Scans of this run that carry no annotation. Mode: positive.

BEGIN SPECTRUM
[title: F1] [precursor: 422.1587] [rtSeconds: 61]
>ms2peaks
84.079 / 2
136.071 / 3
182.055 / 39
183.059 / 4
192.077 / 6
210.086 / 100
211.091 / 8
212.099 / 8
253.130 / 3
422.159 / 51
END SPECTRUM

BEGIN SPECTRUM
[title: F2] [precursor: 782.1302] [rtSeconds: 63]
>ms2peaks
144.080 / 100
145.083 / 13
161.106 / 17
162.110 / 2
622.029 / 17
END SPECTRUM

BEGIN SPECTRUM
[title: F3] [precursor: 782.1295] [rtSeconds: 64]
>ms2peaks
144.080 / 100
145.082 / 11
161.107 / 18
622.029 / 18
623.031 / 3
END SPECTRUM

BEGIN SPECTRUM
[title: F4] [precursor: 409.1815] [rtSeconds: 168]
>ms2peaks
349.183 / 33
350.187 / 6
407.188 / 100
409.186 / 5
END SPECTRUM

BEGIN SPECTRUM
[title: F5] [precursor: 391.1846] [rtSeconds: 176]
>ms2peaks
101.058 / 2
129.100 / 2
148.048 / 7
148.085 / 3
173.070 / 4
176.080 / 13
177.083 / 5
179.106 / 4
191.108 / 2
217.071 / 2
245.128 / 6
255.107 / 2
273.123 / 45
274.124 / 14
291.133 / 16
292.138 / 3
389.154 / 4
391.185 / 100
END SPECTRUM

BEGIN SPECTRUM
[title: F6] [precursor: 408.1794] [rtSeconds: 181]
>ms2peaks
86.094 / 3
120.081 / 7
129.100 / 4
136.076 / 3
155.116 / 3
166.083 / 3
168.077 / 11
180.102 / 5
184.071 / 47
193.077 / 3
196.107 / 9
212.102 / 100
213.104 / 12
214.081 / 5
214.116 / 14
309.018 / 4
405.196 / 3
408.179 / 48
END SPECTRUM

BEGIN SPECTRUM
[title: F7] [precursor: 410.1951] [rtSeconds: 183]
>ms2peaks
97.074 / 2
125.070 / 8
138.065 / 8
150.065 / 21
151.067 / 2
152.080 / 3
166.096 / 5
168.076 / 77
169.080 / 6
178.097 / 28
179.097 / 2
186.087 / 5
196.107 / 75
197.109 / 9
214.118 / 100
215.120 / 13
237.117 / 2
410.195 / 87
END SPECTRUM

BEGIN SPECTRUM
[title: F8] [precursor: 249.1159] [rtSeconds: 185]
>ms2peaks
100.990 / 35
117.036 / 10
119.000 / 12
139.050 / 23
145.016 / 100
150.127 / 16
161.063 / 57
163.027 / 47
174.074 / 7
183.076 / 30
189.042 / 98
190.046 / 9
205.090 / 21
207.053 / 40
227.103 / 27
233.069 / 76
234.071 / 7
249.116 / 19
END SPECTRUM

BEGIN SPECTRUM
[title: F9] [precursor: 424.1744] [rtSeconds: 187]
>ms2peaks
111.054 / 3
154.059 / 16
157.059 / 7
182.091 / 100
183.094 / 9
200.066 / 9
210.087 / 3
228.097 / 88
229.099 / 10
237.114 / 2
252.174 / 2
378.167 / 4
424.174 / 63
END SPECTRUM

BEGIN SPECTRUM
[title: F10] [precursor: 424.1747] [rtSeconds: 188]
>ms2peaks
154.060 / 21
157.061 / 7
182.092 / 100
183.095 / 10
200.066 / 8
210.087 / 6
228.097 / 70
229.100 / 8
237.114 / 2
252.173 / 4
378.169 / 3
424.174 / 50
END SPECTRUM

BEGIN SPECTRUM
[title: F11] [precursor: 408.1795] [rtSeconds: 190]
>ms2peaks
136.050 / 9
138.065 / 6
164.080 / 9
166.060 / 50
176.080 / 7
182.055 / 5
192.076 / 5
194.061 / 6
194.091 / 100
195.094 / 11
209.082 / 6
210.087 / 15
212.099 / 6
390.169 / 23
391.170 / 5
392.167 / 7
406.163 / 8
408.179 / 30
END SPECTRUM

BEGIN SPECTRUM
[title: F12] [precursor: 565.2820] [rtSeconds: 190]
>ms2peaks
84.079 / 2
87.041 / 2
133.063 / 2
164.067 / 2
180.100 / 5
182.051 / 2
184.072 / 2
194.082 / 2
195.060 / 2
217.132 / 2
225.127 / 2
273.128 / 2
298.109 / 3
304.110 / 2
336.129 / 2
352.112 / 2
563.247 / 2
565.283 / 100
END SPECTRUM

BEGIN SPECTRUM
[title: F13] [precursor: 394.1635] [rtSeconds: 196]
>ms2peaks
114.054 / 3
127.051 / 4
129.101 / 4
152.045 / 29
152.081 / 4
153.050 / 4
168.075 / 7
170.058 / 4
180.076 / 100
181.080 / 6
196.106 / 11
198.086 / 22
208.116 / 3
231.145 / 3
235.106 / 3
241.127 / 3
392.184 / 5
394.165 / 29
END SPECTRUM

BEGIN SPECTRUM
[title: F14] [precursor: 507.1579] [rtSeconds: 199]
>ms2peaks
150.025 / 6
178.043 / 16
193.030 / 7
194.057 / 8
208.053 / 8
209.083 / 6
221.048 / 63
222.051 / 8
224.047 / 6
249.079 / 100
250.085 / 10
251.079 / 7
435.139 / 8
445.158 / 45
446.161 / 11
447.155 / 18
505.238 / 29
507.158 / 6
END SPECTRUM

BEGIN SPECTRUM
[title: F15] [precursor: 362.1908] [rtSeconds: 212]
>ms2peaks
89.059 / 16
127.032 / 2
133.085 / 10
168.075 / 3
177.109 / 5
180.099 / 5
189.043 / 7
196.085 / 2
205.089 / 2
207.055 / 6
233.069 / 8
234.074 / 3
277.096 / 4
321.122 / 2
337.673 / 3
359.682 / 11
360.186 / 2
362.191 / 100
END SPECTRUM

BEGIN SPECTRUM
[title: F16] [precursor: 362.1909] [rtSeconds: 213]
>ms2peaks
120.080 / 35
124.084 / 19
126.090 / 38
152.065 / 23
180.100 / 22
193.096 / 25
198.080 / 21
218.120 / 19
223.097 / 19
242.111 / 22
287.176 / 19
360.177 / 21
362.189 / 100
END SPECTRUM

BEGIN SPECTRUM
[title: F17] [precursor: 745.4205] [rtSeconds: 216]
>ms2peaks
745.420 / 100
END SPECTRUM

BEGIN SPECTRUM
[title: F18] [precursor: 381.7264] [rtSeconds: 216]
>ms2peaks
89.059 / 93
133.086 / 100
144.077 / 30
145.014 / 21
177.111 / 69
180.100 / 27
183.075 / 25
189.042 / 66
205.091 / 30
207.053 / 26
221.135 / 21
233.068 / 97
251.079 / 47
266.105 / 23
277.095 / 62
278.098 / 21
321.122 / 27
359.183 / 47
END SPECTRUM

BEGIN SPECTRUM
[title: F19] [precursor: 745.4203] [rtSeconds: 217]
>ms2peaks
86.095 / 1
131.084 / 1
136.074 / 2
147.081 / 1
167.102 / 1
180.099 / 3
227.103 / 1
303.164 / 1
333.185 / 1
377.184 / 2
439.267 / 1
453.254 / 1
463.272 / 4
465.284 / 1
481.272 / 1
743.266 / 1
743.346 / 3
745.420 / 100
END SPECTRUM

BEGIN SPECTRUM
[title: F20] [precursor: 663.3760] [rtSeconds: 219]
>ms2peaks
149.057 / 2
180.102 / 1
205.132 / 3
206.116 / 42
207.120 / 6
236.129 / 1
277.190 / 19
278.195 / 3
441.238 / 3
442.241 / 1
458.266 / 3
463.268 / 1
465.287 / 1
481.315 / 2
499.323 / 3
515.323 / 1
646.355 / 1
663.375 / 100
END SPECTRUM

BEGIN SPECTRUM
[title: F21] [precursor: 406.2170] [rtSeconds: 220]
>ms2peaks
89.058 / 7
133.085 / 7
166.084 / 4
168.102 / 9
180.078 / 4
187.084 / 6
214.122 / 4
220.131 / 5
233.073 / 4
281.147 / 7
305.165 / 4
311.138 / 4
325.150 / 4
341.145 / 7
359.159 / 12
403.710 / 5
404.203 / 5
406.218 / 100
END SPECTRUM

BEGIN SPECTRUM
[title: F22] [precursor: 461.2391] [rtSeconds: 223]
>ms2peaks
126.090 / 3
138.091 / 2
139.050 / 3
157.060 / 11
180.101 / 100
181.103 / 11
414.298 / 2
458.288 / 3
END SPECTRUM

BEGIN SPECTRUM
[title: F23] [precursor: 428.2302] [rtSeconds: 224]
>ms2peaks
83.082 / 5
98.005 / 6
120.080 / 6
142.940 / 6
166.088 / 4
168.101 / 4
180.100 / 4
200.081 / 5
250.158 / 7
259.138 / 4
268.109 / 4
301.124 / 4
339.165 / 5
389.191 / 6
408.182 / 4
425.231 / 5
426.216 / 7
428.230 / 100
END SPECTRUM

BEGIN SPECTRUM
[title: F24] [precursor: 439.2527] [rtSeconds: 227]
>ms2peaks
133.062 / 9
133.084 / 17
164.044 / 9
168.102 / 8
176.082 / 100
177.082 / 9
180.100 / 22
186.092 / 8
191.033 / 10
194.090 / 11
212.048 / 24
240.079 / 79
241.081 / 17
372.160 / 39
373.165 / 15
374.155 / 43
436.155 / 31
437.163 / 31
END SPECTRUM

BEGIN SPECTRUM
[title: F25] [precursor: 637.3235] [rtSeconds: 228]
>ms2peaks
343.165 / 39
344.172 / 100
345.176 / 23
346.179 / 3
468.250 / 2
469.257 / 20
470.261 / 7
512.239 / 15
513.242 / 5
637.323 / 48
END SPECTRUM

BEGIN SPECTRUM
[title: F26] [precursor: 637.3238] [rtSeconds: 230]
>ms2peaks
271.143 / 2
343.165 / 36
344.172 / 100
345.176 / 23
346.179 / 2
469.257 / 17
470.262 / 6
510.224 / 5
512.238 / 13
513.243 / 4
633.839 / 2
637.323 / 31
END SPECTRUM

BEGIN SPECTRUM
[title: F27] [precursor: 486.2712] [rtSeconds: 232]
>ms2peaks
138.089 / 14
156.076 / 5
168.064 / 20
178.092 / 5
180.100 / 9
182.082 / 14
196.106 / 7
328.164 / 5
343.173 / 10
345.144 / 27
346.148 / 10
349.140 / 18
350.141 / 6
359.198 / 7
361.186 / 100
362.188 / 25
484.300 / 7
486.270 / 27
END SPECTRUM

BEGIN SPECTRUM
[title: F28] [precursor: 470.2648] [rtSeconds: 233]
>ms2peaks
83.084 / 4
109.099 / 6
126.090 / 6
127.110 / 5
152.068 / 3
156.075 / 6
166.085 / 18
178.088 / 4
180.101 / 10
285.159 / 11
343.162 / 7
344.172 / 41
345.180 / 100
346.129 / 3
346.183 / 24
468.247 / 3
468.309 / 4
470.265 / 36
END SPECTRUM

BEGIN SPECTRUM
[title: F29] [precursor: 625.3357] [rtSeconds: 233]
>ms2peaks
228.134 / 2
250.159 / 3
393.972 / 3
415.972 / 2
455.985 / 2
463.232 / 2
475.994 / 2
477.988 / 4
540.007 / 12
558.016 / 4
576.282 / 8
577.278 / 4
578.245 / 2
594.293 / 5
622.029 / 100
623.031 / 26
625.334 / 4
END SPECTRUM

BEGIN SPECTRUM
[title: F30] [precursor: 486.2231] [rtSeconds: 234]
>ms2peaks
110.070 / 10
113.095 / 3
156.075 / 6
168.063 / 3
168.100 / 3
178.096 / 21
180.101 / 6
182.080 / 4
184.107 / 5
196.107 / 100
197.109 / 8
198.964 / 4
242.952 / 3
327.082 / 3
345.146 / 6
349.141 / 3
357.022 / 7
484.301 / 19
END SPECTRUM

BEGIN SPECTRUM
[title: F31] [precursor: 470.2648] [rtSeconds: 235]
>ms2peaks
83.084 / 3
126.090 / 5
166.085 / 9
180.101 / 5
194.080 / 2
272.151 / 2
285.157 / 4
303.169 / 2
344.174 / 7
345.180 / 100
346.184 / 21
347.187 / 3
470.264 / 55
END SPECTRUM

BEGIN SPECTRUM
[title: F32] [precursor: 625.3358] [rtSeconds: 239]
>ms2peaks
393.971 / 2
448.262 / 3
475.994 / 2
477.987 / 5
481.244 / 2
538.266 / 2
540.006 / 12
558.018 / 4
568.314 / 2
576.283 / 6
577.284 / 3
594.295 / 10
595.294 / 4
622.029 / 100
623.032 / 25
625.334 / 6
END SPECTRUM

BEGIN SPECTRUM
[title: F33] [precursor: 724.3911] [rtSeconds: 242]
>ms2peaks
89.059 / 9
133.084 / 12
155.072 / 4
168.098 / 3
177.113 / 4
180.101 / 10
305.182 / 4
474.225 / 22
475.225 / 8
599.308 / 61
600.311 / 24
689.318 / 3
705.320 / 4
721.392 / 20
721.891 / 25
722.321 / 4
722.395 / 11
724.392 / 100
END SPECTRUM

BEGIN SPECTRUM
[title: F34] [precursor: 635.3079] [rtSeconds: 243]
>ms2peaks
180.101 / 2
343.129 / 29
344.131 / 5
344.175 / 2
359.124 / 2
510.224 / 100
511.227 / 33
512.228 / 6
635.308 / 33
END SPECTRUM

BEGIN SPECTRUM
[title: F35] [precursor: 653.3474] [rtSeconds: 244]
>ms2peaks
128.067 / 13
180.101 / 100
181.102 / 12
187.089 / 20
213.068 / 11
268.112 / 22
305.186 / 12
357.158 / 15
385.153 / 21
390.298 / 25
463.270 / 12
464.255 / 21
467.269 / 23
481.282 / 17
622.272 / 16
650.440 / 16
651.441 / 11
653.346 / 21
END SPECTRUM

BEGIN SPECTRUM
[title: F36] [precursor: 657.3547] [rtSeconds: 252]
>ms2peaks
180.101 / 23
181.102 / 8
250.158 / 17
301.167 / 9
317.159 / 17
318.165 / 8
347.158 / 8
426.193 / 7
442.243 / 15
487.270 / 31
488.266 / 8
562.251 / 10
580.265 / 13
638.324 / 21
640.307 / 9
654.317 / 47
655.324 / 47
657.357 / 100
END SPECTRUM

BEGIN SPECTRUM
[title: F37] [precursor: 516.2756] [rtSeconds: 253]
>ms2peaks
98.094 / 1
129.099 / 1
168.102 / 1
180.101 / 3
198.963 / 1
242.951 / 1
327.084 / 1
368.326 / 1
371.072 / 1
385.055 / 2
388.281 / 1
396.326 / 31
397.329 / 10
398.336 / 1
513.172 / 4
514.178 / 2
516.275 / 100
END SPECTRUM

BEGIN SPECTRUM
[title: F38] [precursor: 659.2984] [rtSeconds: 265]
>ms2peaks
133.063 / 5
180.099 / 21
250.110 / 6
293.187 / 4
305.182 / 8
331.103 / 5
442.157 / 7
460.252 / 5
487.272 / 13
558.287 / 6
559.154 / 5
602.278 / 82
603.278 / 31
604.275 / 18
628.253 / 17
629.260 / 15
657.292 / 6
659.300 / 100
END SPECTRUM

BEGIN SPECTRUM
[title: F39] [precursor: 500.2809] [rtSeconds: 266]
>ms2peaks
180.101 / 3
380.332 / 75
381.335 / 23
382.340 / 4
500.281 / 100
END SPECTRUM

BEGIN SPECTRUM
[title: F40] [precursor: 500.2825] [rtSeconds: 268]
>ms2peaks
138.092 / 7
168.101 / 8
180.102 / 55
181.103 / 11
210.074 / 11
301.150 / 5
345.144 / 61
346.142 / 7
361.191 / 5
363.154 / 21
364.158 / 7
380.330 / 55
381.337 / 17
382.348 / 100
383.350 / 19
448.263 / 8
465.286 / 7
500.280 / 84
END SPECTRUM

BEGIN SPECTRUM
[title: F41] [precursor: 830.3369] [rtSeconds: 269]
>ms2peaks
225.065 / 1
442.157 / 1
584.263 / 1
628.256 / 7
629.261 / 3
630.261 / 1
641.292 / 3
642.291 / 1
756.298 / 24
757.302 / 10
758.303 / 4
759.307 / 1
800.325 / 2
801.322 / 1
830.336 / 100
END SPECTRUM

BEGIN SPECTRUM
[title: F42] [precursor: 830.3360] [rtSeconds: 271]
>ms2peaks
180.101 / 6
465.250 / 5
519.243 / 7
536.268 / 15
537.268 / 4
580.258 / 28
581.258 / 9
595.343 / 5
596.359 / 4
628.254 / 10
629.263 / 3
644.251 / 5
756.300 / 19
757.303 / 7
758.290 / 4
772.293 / 5
828.349 / 3
830.334 / 100
END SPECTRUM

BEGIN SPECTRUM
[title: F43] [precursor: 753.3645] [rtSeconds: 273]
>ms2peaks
180.101 / 21
214.116 / 5
448.260 / 10
465.289 / 11
480.211 / 6
491.265 / 23
492.271 / 7
503.274 / 5
509.275 / 5
549.269 / 8
564.285 / 11
565.287 / 6
567.281 / 100
568.285 / 44
569.285 / 7
596.310 / 5
751.347 / 5
753.365 / 12
END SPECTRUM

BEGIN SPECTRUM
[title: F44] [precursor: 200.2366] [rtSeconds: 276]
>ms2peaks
116.142 / 21
200.237 / 100
END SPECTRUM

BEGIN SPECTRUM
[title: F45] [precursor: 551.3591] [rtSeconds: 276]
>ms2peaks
126.091 / 3
299.174 / 2
300.184 / 6
301.191 / 57
302.194 / 11
426.275 / 100
427.278 / 30
428.280 / 5
551.359 / 59
END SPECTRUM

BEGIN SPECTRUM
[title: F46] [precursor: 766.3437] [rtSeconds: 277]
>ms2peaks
98.005 / 13
169.079 / 5
187.089 / 6
252.174 / 8
361.192 / 5
422.244 / 13
465.250 / 17
466.254 / 5
492.279 / 5
519.243 / 48
520.246 / 17
536.269 / 63
537.272 / 23
538.272 / 6
580.259 / 100
581.262 / 37
582.261 / 9
766.342 / 7
END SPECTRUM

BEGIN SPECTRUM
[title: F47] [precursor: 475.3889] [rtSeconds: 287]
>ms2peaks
86.095 / 14
103.122 / 3
127.050 / 3
140.051 / 5
171.094 / 7
337.251 / 3
360.043 / 55
378.055 / 22
422.339 / 3
439.371 / 8
440.356 / 7
448.257 / 7
449.262 / 3
457.379 / 93
458.381 / 35
459.388 / 6
462.111 / 43
475.389 / 100
END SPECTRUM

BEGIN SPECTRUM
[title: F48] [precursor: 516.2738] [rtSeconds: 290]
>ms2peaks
83.085 / 4
103.036 / 5
144.081 / 6
162.111 / 100
163.114 / 14
168.103 / 12
180.102 / 11
233.153 / 6
310.179 / 4
313.159 / 7
355.166 / 9
388.230 / 4
389.173 / 4
447.295 / 4
451.246 / 4
457.205 / 10
476.309 / 4
514.291 / 7
END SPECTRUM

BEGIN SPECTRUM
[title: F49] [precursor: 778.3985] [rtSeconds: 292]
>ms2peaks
100.074 / 4
361.190 / 4
448.259 / 12
449.263 / 3
491.269 / 4
503.228 / 4
590.298 / 100
591.301 / 38
592.305 / 6
606.273 / 8
607.277 / 3
608.309 / 32
609.310 / 13
610.312 / 2
760.386 / 2
776.192 / 3
776.441 / 2
778.396 / 9
END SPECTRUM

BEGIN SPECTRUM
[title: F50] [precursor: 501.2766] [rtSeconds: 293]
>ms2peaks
100.075 / 10
127.050 / 34
131.084 / 6
140.052 / 43
171.094 / 43
172.098 / 8
197.090 / 7
214.118 / 28
288.155 / 15
331.189 / 100
331.690 / 50
332.191 / 11
358.212 / 6
361.196 / 9
448.260 / 42
449.263 / 15
483.322 / 15
484.324 / 5
END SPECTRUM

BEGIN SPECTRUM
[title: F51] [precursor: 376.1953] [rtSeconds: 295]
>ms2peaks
91.053 / 12
100.075 / 9
117.067 / 7
127.049 / 23
129.069 / 4
131.083 / 13
140.052 / 100
141.054 / 13
142.047 / 5
143.083 / 3
157.099 / 4
171.094 / 40
172.096 / 5
197.091 / 11
214.118 / 14
252.174 / 3
361.190 / 14
362.192 / 3
END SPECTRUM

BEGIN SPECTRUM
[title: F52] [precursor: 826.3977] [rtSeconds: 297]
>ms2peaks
171.093 / 5
214.117 / 5
448.259 / 40
449.263 / 12
465.285 / 52
466.289 / 17
491.264 / 25
492.267 / 9
509.274 / 100
510.278 / 32
511.280 / 6
608.306 / 39
609.309 / 15
656.309 / 87
657.314 / 35
658.312 / 9
824.382 / 5
826.396 / 21
END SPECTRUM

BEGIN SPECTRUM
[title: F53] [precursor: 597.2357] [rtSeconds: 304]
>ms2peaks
89.059 / 4
126.092 / 4
168.099 / 4
177.112 / 6
180.100 / 8
227.119 / 4
289.156 / 4
299.138 / 8
303.170 / 7
345.178 / 23
346.178 / 4
470.263 / 29
471.261 / 9
504.182 / 13
535.233 / 9
536.243 / 5
595.344 / 32
597.237 / 100
END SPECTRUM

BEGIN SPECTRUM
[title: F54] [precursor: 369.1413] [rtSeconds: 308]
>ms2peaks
91.053 / 10
98.004 / 100
99.007 / 6
100.000 / 6
117.069 / 8
118.071 / 5
120.078 / 9
131.083 / 11
132.008 / 6
138.035 / 61
140.051 / 10
141.026 / 5
155.025 / 15
156.045 / 19
157.099 / 5
169.078 / 21
187.089 / 14
252.172 / 16
END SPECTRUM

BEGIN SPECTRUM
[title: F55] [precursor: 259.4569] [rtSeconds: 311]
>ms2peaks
70.994 / 5
86.004 / 4
91.053 / 28
98.004 / 36
99.014 / 8
100.074 / 7
116.015 / 57
117.068 / 10
127.048 / 19
128.058 / 5
129.068 / 11
131.083 / 8
140.051 / 100
141.055 / 9
142.047 / 5
157.100 / 4
159.020 / 17
171.093 / 13
END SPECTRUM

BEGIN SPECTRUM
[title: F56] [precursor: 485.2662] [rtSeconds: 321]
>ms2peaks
103.037 / 4
162.111 / 100
163.114 / 11
250.104 / 9
292.110 / 4
310.121 / 13
311.128 / 7
352.169 / 15
378.146 / 14
400.034 / 19
401.041 / 7
402.029 / 5
426.191 / 10
442.117 / 16
443.120 / 7
444.113 / 6
483.195 / 8
483.333 / 4
END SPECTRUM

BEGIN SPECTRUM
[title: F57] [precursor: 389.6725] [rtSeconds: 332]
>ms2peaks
91.053 / 7
98.004 / 100
99.007 / 7
117.067 / 7
127.048 / 5
131.083 / 10
138.036 / 5
140.051 / 84
141.055 / 6
142.047 / 7
171.093 / 30
197.073 / 62
198.084 / 14
252.114 / 26
252.172 / 17
337.250 / 5
341.162 / 6
355.265 / 7
END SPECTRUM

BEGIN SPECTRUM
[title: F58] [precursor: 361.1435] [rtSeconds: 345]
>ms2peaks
70.994 / 4
91.053 / 7
98.004 / 43
99.007 / 2
116.014 / 2
117.068 / 7
120.079 / 4
129.069 / 3
131.084 / 8
140.051 / 100
141.055 / 10
142.047 / 5
143.083 / 2
171.093 / 19
197.072 / 6
252.173 / 7
332.149 / 2
END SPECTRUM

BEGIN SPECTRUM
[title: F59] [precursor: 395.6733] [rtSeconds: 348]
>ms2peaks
98.005 / 94
99.007 / 9
125.069 / 13
131.084 / 8
140.051 / 100
141.055 / 9
153.064 / 20
171.056 / 55
171.093 / 33
172.059 / 6
183.074 / 32
197.073 / 64
198.077 / 6
228.094 / 16
252.114 / 25
252.172 / 10
353.160 / 10
394.069 / 15
END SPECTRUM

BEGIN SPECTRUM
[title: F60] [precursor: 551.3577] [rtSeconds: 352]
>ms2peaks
98.003 / 2
124.075 / 5
134.095 / 4
136.111 / 45
137.114 / 4
138.092 / 3
180.100 / 100
181.103 / 6
259.179 / 33
260.181 / 10
300.178 / 5
301.189 / 4
303.168 / 9
305.185 / 3
426.273 / 12
427.275 / 9
437.254 / 3
549.334 / 10
END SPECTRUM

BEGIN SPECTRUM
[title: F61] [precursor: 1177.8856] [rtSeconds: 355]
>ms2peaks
339.267 / 6
357.277 / 100
358.281 / 26
359.284 / 3
373.272 / 2
375.288 / 18
376.291 / 5
393.298 / 2
767.580 / 3
785.591 / 14
786.594 / 8
787.598 / 2
END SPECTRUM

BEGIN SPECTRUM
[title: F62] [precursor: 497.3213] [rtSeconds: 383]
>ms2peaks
145.131 / 10
165.089 / 12
238.102 / 16
250.101 / 23
290.134 / 10
318.126 / 16
333.244 / 11
336.136 / 46
337.141 / 9
337.270 / 16
344.109 / 16
360.177 / 16
378.184 / 100
379.189 / 28
395.150 / 9
404.162 / 58
405.166 / 15
497.322 / 54
END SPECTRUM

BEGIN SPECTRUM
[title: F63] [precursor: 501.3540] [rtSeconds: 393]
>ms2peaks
180.097 / 2
320.145 / 1
337.270 / 4
338.158 / 3
339.158 / 1
346.134 / 1
380.199 / 5
406.179 / 4
413.243 / 1
441.288 / 1
498.374 / 1
499.343 / 12
499.371 / 13
501.352 / 100
END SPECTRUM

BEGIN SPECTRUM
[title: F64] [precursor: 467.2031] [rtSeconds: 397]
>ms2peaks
107.085 / 3
145.100 / 3
149.094 / 4
175.144 / 3
189.123 / 3
198.963 / 81
199.968 / 5
200.962 / 5
205.158 / 3
215.178 / 4
242.952 / 36
243.955 / 3
311.088 / 43
312.094 / 5
355.077 / 72
356.081 / 9
357.075 / 4
467.204 / 100
END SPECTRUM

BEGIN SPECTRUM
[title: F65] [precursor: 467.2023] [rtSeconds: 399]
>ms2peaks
149.093 / 8
161.130 / 3
189.125 / 4
198.963 / 97
199.968 / 5
200.959 / 7
205.154 / 4
242.952 / 35
244.951 / 4
311.090 / 56
312.091 / 8
337.069 / 3
355.077 / 87
356.084 / 12
357.076 / 5
425.296 / 4
446.112 / 4
467.205 / 100
END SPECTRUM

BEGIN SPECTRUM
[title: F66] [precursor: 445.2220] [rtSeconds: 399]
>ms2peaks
95.084 / 9
149.093 / 25
150.098 / 13
151.075 / 21
165.089 / 60
166.092 / 8
202.961 / 36
206.120 / 7
220.970 / 32
227.177 / 7
344.047 / 100
345.053 / 13
346.037 / 8
362.058 / 46
430.120 / 60
431.120 / 13
442.336 / 23
443.347 / 20
END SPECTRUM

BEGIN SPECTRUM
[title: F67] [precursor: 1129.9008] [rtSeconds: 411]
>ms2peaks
149.131 / 3
163.147 / 2
169.121 / 3
177.162 / 2
191.178 / 2
195.137 / 3
209.152 / 3
223.168 / 2
245.225 / 3
249.183 / 3
263.200 / 3
323.272 / 5
341.283 / 14
342.286 / 4
359.293 / 100
360.296 / 26
361.299 / 3
END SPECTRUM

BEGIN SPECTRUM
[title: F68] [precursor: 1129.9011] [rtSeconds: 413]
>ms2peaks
149.131 / 5
169.120 / 3
177.163 / 4
195.135 / 3
209.150 / 2
223.166 / 5
231.208 / 2
237.186 / 3
245.230 / 4
263.201 / 3
323.272 / 5
341.284 / 21
342.295 / 4
357.280 / 3
359.293 / 100
360.296 / 27
361.297 / 5
699.573 / 3
END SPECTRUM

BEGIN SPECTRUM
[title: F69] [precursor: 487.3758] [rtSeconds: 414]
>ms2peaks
109.099 / 4
149.096 / 4
165.089 / 50
484.342 / 16
485.289 / 20
485.357 / 49
485.791 / 21
487.373 / 100
END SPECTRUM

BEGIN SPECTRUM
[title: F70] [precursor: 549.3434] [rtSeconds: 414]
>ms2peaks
180.100 / 14
229.172 / 4
257.163 / 100
258.166 / 23
501.313 / 2
END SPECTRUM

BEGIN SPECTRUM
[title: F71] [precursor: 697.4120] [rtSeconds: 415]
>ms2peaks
89.057 / 1
287.141 / 1
299.138 / 1
606.271 / 1
639.405 / 2
640.420 / 1
695.434 / 2
697.412 / 100
END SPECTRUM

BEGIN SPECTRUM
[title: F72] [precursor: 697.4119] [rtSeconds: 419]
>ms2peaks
323.257 / 2
639.406 / 2
640.416 / 1
695.445 / 2
697.413 / 100
END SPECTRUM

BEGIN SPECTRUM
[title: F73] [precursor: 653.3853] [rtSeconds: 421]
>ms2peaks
299.117 / 2
335.170 / 3
336.177 / 2
337.182 / 40
338.183 / 11
339.185 / 3
339.214 / 2
353.188 / 4
354.199 / 3
355.192 / 36
356.194 / 12
373.201 / 2
595.376 / 4
651.412 / 6
653.387 / 100
END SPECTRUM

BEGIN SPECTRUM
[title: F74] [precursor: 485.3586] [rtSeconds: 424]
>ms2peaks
157.105 / 3
321.273 / 8
322.283 / 4
454.137 / 6
483.345 / 13
485.359 / 100
END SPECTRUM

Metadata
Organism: Homo sapiens
Acquired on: maXis
Preparation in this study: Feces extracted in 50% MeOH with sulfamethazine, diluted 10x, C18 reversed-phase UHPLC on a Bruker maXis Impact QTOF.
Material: feces
Clinical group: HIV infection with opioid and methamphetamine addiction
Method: C18 RP-UHPLC, Bruker maXis Impact
Treatment: no buffer
Extract: 50% methanol
Title: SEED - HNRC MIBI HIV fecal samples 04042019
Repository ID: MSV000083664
